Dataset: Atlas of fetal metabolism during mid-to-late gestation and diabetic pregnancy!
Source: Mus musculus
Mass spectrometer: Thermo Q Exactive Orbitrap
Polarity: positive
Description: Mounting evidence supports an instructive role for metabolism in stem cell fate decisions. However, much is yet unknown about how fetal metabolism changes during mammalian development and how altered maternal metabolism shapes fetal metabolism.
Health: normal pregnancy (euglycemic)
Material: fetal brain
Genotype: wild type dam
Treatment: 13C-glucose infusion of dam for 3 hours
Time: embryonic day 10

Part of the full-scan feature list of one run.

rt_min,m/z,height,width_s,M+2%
7.89,87.0445,4.4e4,16,-
7.94,263.0540,1.2e5,45,-
7.94,421.1103,9.0e4,22,-
7.94,149.0574,8.4e4,25,-
7.94,367.0573,7.6e4,15,-
7.94,377.1498,5.1e4,19,-
7.94,149.1120,4.5e4,22,-
7.94,80.9732,4.1e4,12,-
7.94,150.1122,2.2e4,60,-
7.99,367.3251,1.6e5,22,-
7.99,144.0652,1.2e5,12,-
7.99,202.0704,9.8e4,22,-
7.99,91.7837,6.8e4,16,-
7.99,417.1422,6.3e4,29,-
7.99,286.5969,5.6e4,19,-
7.99,153.0769,5.0e4,22,-
7.99,71.0725,5.0e4,19,-
7.99,242.1260,4.8e4,19,-
7.99,154.0441,3.8e4,385,-
7.99,104.1063,3.4e4,25,-
7.99,371.1321,3.2e4,13,-
7.99,265.0794,2.8e4,31,-
7.99,90.0917,2.8e4,60,-
8.05,184.0318,1.5e5,22,-
8.05,102.0553,1.5e5,31,-
8.05,378.1230,1.4e5,16,-
8.05,148.0667,1.3e5,22,-
8.05,355.1142,1.1e5,22,-
8.05,86.0962,9.8e4,19,-
8.05,318.0471,7.8e4,19,-
8.05,307.5746,6.7e4,19,-
8.05,151.0673,3.7e4,28,-
8.05,103.0586,2.5e4,32,-
8.10,264.0471,1.0e5,48,-
8.10,168.0434,8.5e4,25,-
8.10,264.0543,6.8e4,45,-
8.10,449.0867,5.2e4,19,-
8.10,359.1679,3.8e4,13,-
8.15,136.0509,1.1e5,13,-
8.15,263.0491,8.7e4,51,-
8.15,159.0761,8.2e4,26,-
8.15,168.0440,8.2e4,25,-
8.15,246.0791,8.0e4,38,-
8.15,185.0080,6.7e4,19,-
8.15,473.1373,6.0e4,29,-
8.15,162.0206,5.6e4,13,-
8.15,336.5763,4.4e4,16,-
8.15,366.0235,4.1e4,13,-
8.15,98.9816,2.3e4,32,-
8.21,158.0444,1.3e5,19,-
8.21,381.1023,9.5e4,19,-
8.21,284.0321,9.3e4,25,-
8.21,404.1606,7.9e4,26,-
8.21,212.1040,7.0e4,16,-
8.21,345.1415,4.5e4,16,-
8.21,336.1396,4.4e4,16,-
8.21,156.0808,3.5e4,16,-
8.21,98.0603,2.6e4,13,-
8.26,402.1538,1.2e5,26,-
8.26,200.0314,6.3e4,13,-
8.26,428.1783,6.1e4,13,-
8.26,403.1574,5.8e4,22,-
8.26,198.0368,5.6e4,16,-
8.26,339.0923,5.1e4,13,-
8.26,285.1189,4.1e4,13,-
8.26,249.0534,4.0e4,16,-
8.26,156.0265,3.8e4,13,-
8.26,161.1282,3.7e4,16,-
8.26,88.0398,3.1e4,22,-
8.26,250.0926,2.2e4,16,-
8.26,252.1438,2.1e4,493,-
8.26,112.0508,2.0e4,16,-
8.26,262.1625,1.8e4,19,-
8.32,195.0029,5.1e4,13,-
8.32,156.1279,3.4e4,16,-
8.32,116.0344,3.3e4,16,-
8.32,156.0700,2.0e4,32,-
8.32,617.1791,1.5e4,39,-
8.37,340.0272,1.0e5,32,-
8.37,88.1126,8.4e4,16,-
8.37,365.1048,5.9e4,29,-
8.37,417.0904,5.2e4,13,-
8.37,238.0918,4.3e4,26,-
8.37,157.0739,3.7e4,42,-
8.37,164.0553,3.3e4,16,-
8.37,190.0495,2.0e4,309,-
8.37,255.0085,2.0e4,22,-
8.37,432.2371,1.9e4,176,-
8.37,162.1122,1.6e4,55,-
8.42,431.0721,5.1e4,19,-
8.42,212.0518,5.1e4,16,-
8.42,260.0872,4.5e4,19,-
8.42,373.1109,3.7e4,13,-
8.42,172.0717,3.3e4,19,-
8.42,176.0309,3.3e4,13,-
8.42,282.1179,3.3e4,16,-
8.42,384.0558,2.4e4,16,-
8.42,317.1536,1.2e4,26,-
8.42,282.2210,1.2e4,494,-
8.42,310.1125,1.1e4,13,-
8.42,114.0552,1.0e4,425,-
8.42,99.0556,8.2e3,33,-
8.48,205.0817,1.1e5,19,-
8.48,212.1051,9.6e4,26,-
8.48,184.0975,6.1e4,20,-
8.48,212.1240,5.7e4,16,-
8.48,237.9959,4.2e4,23,-
8.48,186.1600,3.7e4,22,-
8.48,606.1437,2.7e4,16,-
8.48,349.1170,1.3e4,46,-
8.48,189.1483,1.3e4,373,-
8.53,819.1235,1.3e5,16,20
8.53,213.0399,1.0e5,19,-
8.53,483.0448,1.0e5,16,-
8.53,656.0968,7.9e4,13,-
8.53,213.0938,7.1e4,99,-
8.53,315.1058,6.9e4,16,-
8.53,215.0939,5.8e4,105,-
8.53,325.0424,5.7e4,23,-
8.53,168.0289,5.4e4,52,-
8.53,519.1259,3.7e4,19,-
8.53,614.1080,3.7e4,20,-
8.53,841.1046,3.4e4,16,-
8.53,613.1044,2.8e4,20,-
8.53,260.0527,2.8e4,16,-
8.53,455.0746,2.7e4,19,-
8.53,291.0154,2.6e4,20,-
8.53,505.0265,2.6e4,16,-
8.53,467.0426,2.2e4,16,-
8.53,536.0780,2.1e4,13,-
8.53,342.0689,1.9e4,13,-
8.53,631.1339,1.7e4,19,-
8.53,442.1845,1.5e4,13,-
8.53,630.1305,1.4e4,13,-
8.53,343.1228,1.4e4,19,-
8.53,257.1682,1.3e4,453,-
8.53,652.0507,1.2e4,19,-
8.53,235.1171,9.8e3,450,-
8.53,167.1065,7.9e3,149,-
8.58,216.0141,1.5e5,23,-
8.58,204.0865,1.2e5,23,-
8.58,212.0864,1.2e5,43,-
8.58,212.1763,1.0e5,57,-
8.58,212.0773,9.4e4,16,-
8.58,195.0424,7.2e4,23,-
8.58,191.0661,6.7e4,20,-
8.58,630.0703,5.4e4,26,-
8.58,249.9985,4.4e4,23,-
8.58,212.1084,3.7e4,89,-
8.58,312.0016,3.7e4,23,-
8.58,313.1749,3.5e4,315,-
8.58,275.0384,3.3e4,20,-
8.58,639.0715,3.2e4,13,-
8.58,195.0877,3.0e4,309,-
8.58,195.0164,2.7e4,16,-
8.58,382.1480,2.7e4,16,-
8.58,616.1765,2.6e4,46,-
8.58,615.1531,2.4e4,16,-
8.58,184.0359,2.3e4,13,-
8.58,445.1118,2.1e4,23,-
8.58,256.0065,2.0e4,23,-
8.58,316.0649,1.9e4,16,-
8.58,132.0655,1.8e4,163,-
8.58,431.0464,1.7e4,13,-
8.58,632.0754,1.6e4,16,-
8.58,246.1332,1.6e4,242,-
8.58,138.0549,1.6e4,30,-
8.58,146.0269,1.5e4,23,-
8.58,348.0697,1.5e4,33,-
8.58,248.0760,1.4e4,13,-
8.58,461.0238,1.3e4,13,-
8.58,116.1072,1.3e4,39,-
8.58,201.1122,1.2e4,177,-
8.58,151.0865,1.0e4,82,-
8.58,394.1887,9.4e3,26,-
8.64,235.0921,7.3e4,23,-
8.64,564.0972,5.4e4,13,-
8.64,382.1995,3.2e4,42,-
8.64,342.2016,2.4e4,39,-
8.64,257.0415,2.3e4,16,-
8.64,243.1370,1.9e4,36,-
8.64,136.0967,1.9e4,19,-
8.64,169.0242,1.3e4,20,-
8.64,450.0178,1.3e4,20,-
8.69,212.1791,7.6e4,43,-
8.69,413.0281,4.5e4,16,-
8.69,257.1525,4.1e4,42,-
8.69,749.1060,3.3e4,16,-
8.69,261.1204,2.6e4,20,-
8.69,156.0241,2.5e4,39,-
8.69,272.0873,2.1e4,16,-
8.69,189.1133,1.4e4,148,-
8.69,173.0919,1.4e4,82,-
8.69,332.1846,1.2e4,215,-
8.69,226.1073,1.1e4,146,-
8.69,125.0380,9.8e3,36,-
8.69,202.1436,9.4e3,46,-
8.69,376.3415,8.2e3,19,-
8.75,212.1282,1.2e5,42,-
8.75,375.0432,9.8e4,16,-
8.75,494.0803,6.2e4,13,-
8.75,146.1651,4.1e4,13,-
8.75,422.1256,3.6e4,16,-
8.75,212.1353,3.4e4,72,-
8.75,141.9807,3.1e4,20,-
8.75,382.1336,3.0e4,26,-
8.75,193.0946,2.4e4,13,-
8.75,156.0976,2.2e4,36,-
8.75,132.1019,1.9e4,291,-
8.75,217.1544,1.4e4,13,-
8.75,262.1504,1.1e4,16,-
8.75,385.0586,9.9e3,13,-
8.75,183.1015,9.3e3,289,-
8.75,128.1070,6.9e3,23,-
8.80,220.0033,1.3e5,20,-
8.80,424.0636,1.3e5,16,-
8.80,212.0588,1.0e5,29,-
8.80,185.9901,7.9e4,16,-
8.80,325.0917,7.5e4,16,-
8.80,276.1549,7.3e4,16,-
8.80,343.0115,7.1e4,13,-
8.80,205.0347,7.1e4,20,-
8.80,327.0081,6.0e4,16,-
8.80,446.0459,5.5e4,13,-
8.80,232.1401,4.5e4,13,-
8.80,241.9852,4.0e4,16,-
8.80,375.0954,3.2e4,13,-
8.80,205.0222,3.0e4,13,-
8.80,142.0440,2.9e4,16,-
8.80,204.1341,2.4e4,13,-
8.80,156.0552,1.9e4,42,-
8.80,171.0880,1.6e4,26,-
8.80,156.1019,1.2e4,157,-
8.80,346.0401,1.2e4,30,-
8.80,217.1793,1.2e4,375,-
8.80,143.0234,1.1e4,17,-
8.85,262.1028,7.7e4,23,-
8.85,268.1022,5.7e4,23,-
8.85,283.9666,3.5e4,13,-
8.85,179.9821,3.3e4,23,-
8.85,349.0537,1.8e4,17,-
8.85,245.0893,1.1e4,17,-
8.85,104.0594,9.8e3,93,-
8.85,104.0435,9.0e3,36,-
8.85,83.0609,8.7e3,53,-
8.85,278.2110,7.7e3,262,-
8.85,118.0724,7.0e3,60,-
8.91,299.9694,6.3e4,10,-
8.91,401.9175,4.1e4,10,-
8.91,221.0767,2.8e4,20,-
8.91,223.0746,1.3e4,20,-
8.91,142.0469,1.2e4,20,-
8.91,146.0446,9.5e3,16,-
8.97,212.0615,1.0e5,96,-
8.97,338.0756,5.8e4,13,-
8.97,261.9847,5.3e4,16,-
8.97,212.1389,2.8e4,17,-
8.97,293.0972,2.6e4,36,-
8.97,359.9612,2.5e4,13,-
8.97,210.0609,1.8e4,56,-
8.97,256.1020,1.6e4,26,-
8.97,219.0265,1.3e4,33,-
8.97,248.0524,1.1e4,20,-
8.97,248.0869,1.1e4,13,-
8.97,186.1236,1.0e4,223,-
8.97,415.2105,9.8e3,188,-
8.97,200.0189,9.3e3,13,-
8.97,118.0501,7.7e3,26,-
8.97,142.1225,6.0e3,36,-
9.02,459.9016,1.3e5,17,-
9.02,324.0585,6.7e4,23,-
9.02,212.0155,6.3e4,33,-
9.02,335.0730,5.2e4,20,-
9.02,184.0241,5.0e4,20,-
9.02,481.8836,4.0e4,17,-
9.02,557.8783,2.8e4,13,-
9.02,457.9396,1.6e4,13,-
9.02,341.0954,8.5e3,17,-
9.02,206.1023,7.9e3,173,-
9.02,260.1278,7.7e3,29,-
9.08,203.0524,1.5e5,33,-
9.08,338.0852,1.1e5,33,11
9.08,336.8934,1.0e5,33,-
9.08,212.1305,8.8e4,46,-
9.08,196.9610,8.3e4,16,-
9.08,531.8632,5.6e4,23,-
9.08,98.9846,5.5e4,16,-
9.08,514.8365,4.9e4,20,-
9.08,279.0470,4.5e4,16,-
9.08,528.8379,4.0e4,30,-
9.08,120.9663,3.8e4,26,-
9.08,400.8999,3.5e4,20,-
9.08,228.1227,3.3e4,112,-
9.08,116.0109,3.2e4,16,-
9.08,140.0106,2.6e4,16,-
9.08,629.8397,2.5e4,20,-
9.08,337.1152,2.4e4,26,-
9.08,142.0862,2.0e4,256,-
9.08,366.0802,1.9e4,26,-
9.08,634.7972,1.9e4,23,-
9.08,540.8331,1.7e4,26,-
9.08,244.8798,1.2e4,16,-
9.08,612.8117,1.2e4,16,-
9.08,213.0155,1.1e4,76,-
9.08,354.2842,7.5e3,162,-
9.08,177.0545,6.9e3,29,-
9.08,185.1171,6.7e3,59,-
9.13,414.8834,1.1e5,33,8
9.13,218.9426,5.5e4,23,-
9.13,244.0787,4.9e4,36,-
9.13,654.7687,4.2e4,23,-
9.13,536.8187,3.1e4,26,-
9.13,414.8961,2.9e4,23,-
9.13,257.1491,2.4e4,26,-
9.13,676.7509,2.4e4,26,-
9.13,239.9246,2.3e4,16,-
9.13,626.8146,2.2e4,23,-
9.13,460.8234,2.2e4,26,-
9.13,243.0260,2.0e4,20,-
9.13,454.8154,1.8e4,23,-
9.13,573.8190,1.7e4,26,-
9.13,174.0396,1.6e4,23,-
9.13,491.8917,1.5e4,23,-
9.13,578.7742,1.5e4,23,-
9.13,658.7403,1.5e4,16,-
9.13,161.9925,1.5e4,23,-
9.13,228.2319,1.4e4,491,-
9.13,653.7860,1.2e4,16,-
9.13,512.8600,1.1e4,26,-
9.13,556.7918,9.7e3,16,-
9.13,732.7718,9.1e3,16,-
9.13,192.1673,8.9e3,193,-
9.13,220.1327,8.7e3,150,-
9.13,399.9032,8.5e3,13,-
9.13,617.8234,8.0e3,26,-
9.13,286.2008,7.5e3,176,-
9.13,186.1123,7.4e3,33,-
9.13,422.8815,7.1e3,13,-
9.13,638.8088,6.8e3,13,-
9.13,342.1694,6.3e3,43,-
9.19,353.9199,8.4e4,33,-
9.19,74.0971,4.5e4,36,-
9.19,436.8779,2.9e4,39,-
9.19,273.9538,2.7e4,36,-
9.19,198.0759,2.3e4,20,-
9.19,244.1174,1.5e4,152,-
9.19,671.7963,1.5e4,23,-
9.19,534.8563,1.4e4,29,-
9.19,198.1121,1.3e4,59,-
9.19,152.0705,1.1e4,23,-
9.19,192.0500,1.1e4,56,-
9.19,558.8005,1.1e4,23,-
9.19,656.7772,9.9e3,20,-
9.19,262.1433,9.7e3,365,-
9.19,550.8202,8.7e3,36,-
9.19,264.1588,8.1e3,272,-
9.19,166.0498,7.3e3,56,-
9.19,150.0760,6.2e3,67,-
9.24,171.0052,1.1e5,17,-
9.24,188.0317,4.2e4,17,-
9.24,430.8608,4.0e4,36,-
9.24,174.0154,3.4e4,20,-
9.24,131.1179,2.7e4,26,-
9.24,261.0367,1.9e4,26,-
9.24,554.8158,1.6e4,33,-
9.24,500.0222,1.4e4,17,-
9.24,191.0420,1.4e4,13,-
9.24,244.1901,1.3e4,484,-
9.24,195.9973,1.3e4,13,-
9.24,648.7971,1.2e4,29,-
9.24,469.0487,1.1e4,16,-
9.24,562.8147,1.0e4,26,-
9.24,668.7706,8.8e3,23,-
9.24,557.8587,7.6e3,20,-
9.29,256.9273,1.0e5,36,-
9.29,358.8753,8.8e4,36,-
9.29,338.9011,4.3e4,43,-
9.29,192.9872,3.6e4,17,-
9.29,332.0531,3.1e4,120,-
9.29,184.0353,2.2e4,23,-
9.29,282.1001,1.7e4,39,-
9.29,256.8984,1.5e4,64,-
9.29,246.0371,1.2e4,17,-
9.29,570.7937,1.2e4,33,-
9.29,460.8665,1.1e4,29,-
9.29,374.8494,7.7e3,23,-
9.29,201.1233,6.5e3,26,-
9.35,278.9093,8.3e4,36,-
9.35,191.0661,8.1e4,19,-
9.35,176.9614,7.6e4,70,-
9.35,240.9246,7.2e4,74,-
9.35,193.9880,3.0e4,74,-
9.35,436.8649,2.7e4,39,-
9.35,357.9332,2.5e4,56,-
9.35,209.9926,1.9e4,16,-
9.35,408.1062,1.5e4,19,-
9.35,452.8413,1.2e4,43,-
9.35,192.9660,1.1e4,13,-
9.35,404.1116,1.1e4,19,-
9.35,418.8423,1.0e4,19,-
